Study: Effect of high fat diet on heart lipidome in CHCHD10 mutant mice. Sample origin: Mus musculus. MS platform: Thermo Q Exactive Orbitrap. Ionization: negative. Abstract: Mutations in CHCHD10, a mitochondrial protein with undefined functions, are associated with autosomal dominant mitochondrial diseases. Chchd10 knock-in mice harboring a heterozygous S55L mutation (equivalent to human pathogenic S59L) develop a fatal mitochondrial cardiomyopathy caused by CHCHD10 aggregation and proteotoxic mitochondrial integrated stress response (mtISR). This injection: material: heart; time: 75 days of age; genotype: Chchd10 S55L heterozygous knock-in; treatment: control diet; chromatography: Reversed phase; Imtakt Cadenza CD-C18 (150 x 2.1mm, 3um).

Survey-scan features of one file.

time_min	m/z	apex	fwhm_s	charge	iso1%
20.27	874.6093	5.8e4	12	-	-
20.27	1572.1962	5.5e4	5	1	142
20.27	624.5332	5.4e4	14	-	-
20.29	231.9317	4.0e5	35	-	-
20.29	868.6092	3.0e5	12	1	56
20.29	852.6569	2.4e5	12	1	58
20.29	835.6383	2.3e5	11	1	39
20.29	757.6205	1.9e5	9	1	48
20.29	602.8920	1.7e5	21	1	39
20.29	265.1481	1.4e5	12	-	-
20.29	902.6286	1.3e5	18	1	41
20.29	1277.7217	1.2e5	13	1	76
20.29	340.2035	1.1e5	30	-	-
20.29	869.6808	1.0e5	9	1	60
20.29	650.9506	1.0e5	54	-	-
20.29	876.6147	7.8e4	13	-	-
20.29	979.6944	7.8e4	5	2	116
20.29	601.8960	7.7e4	14	-	-
20.29	593.3723	7.3e4	6	-	-
20.29	1225.7064	7.1e4	22	1	81
20.29	570.9024	6.3e4	25	-	-
20.29	896.5791	6.3e4	6	-	-
20.29	1272.7187	6.0e4	7	-	-
20.29	1240.6610	6.0e4	8	1	69
20.29	870.6552	5.2e4	27	-	-
20.31	807.6166	2.3e5	8	1	44
20.31	633.8856	1.3e5	18	-	-
20.31	632.8863	1.3e5	14	-	-
20.31	636.8794	1.1e5	12	-	-
20.31	1543.2268	1.0e5	8	1	85
20.31	736.5670	8.6e4	9	-	-
20.31	600.8973	7.1e4	13	-	-
20.31	900.5303	6.3e4	13	-	-
20.33	855.5485	2.7e5	14	1	44
20.33	833.5695	1.4e5	11	-	-
20.33	822.5699	1.1e5	7	1	60
20.33	828.5334	1.1e5	9	-	-
20.33	854.5330	8.7e4	13	-	-
20.33	248.9219	5.6e4	14	-	-
20.35	826.6426	3.1e5	14	1	62
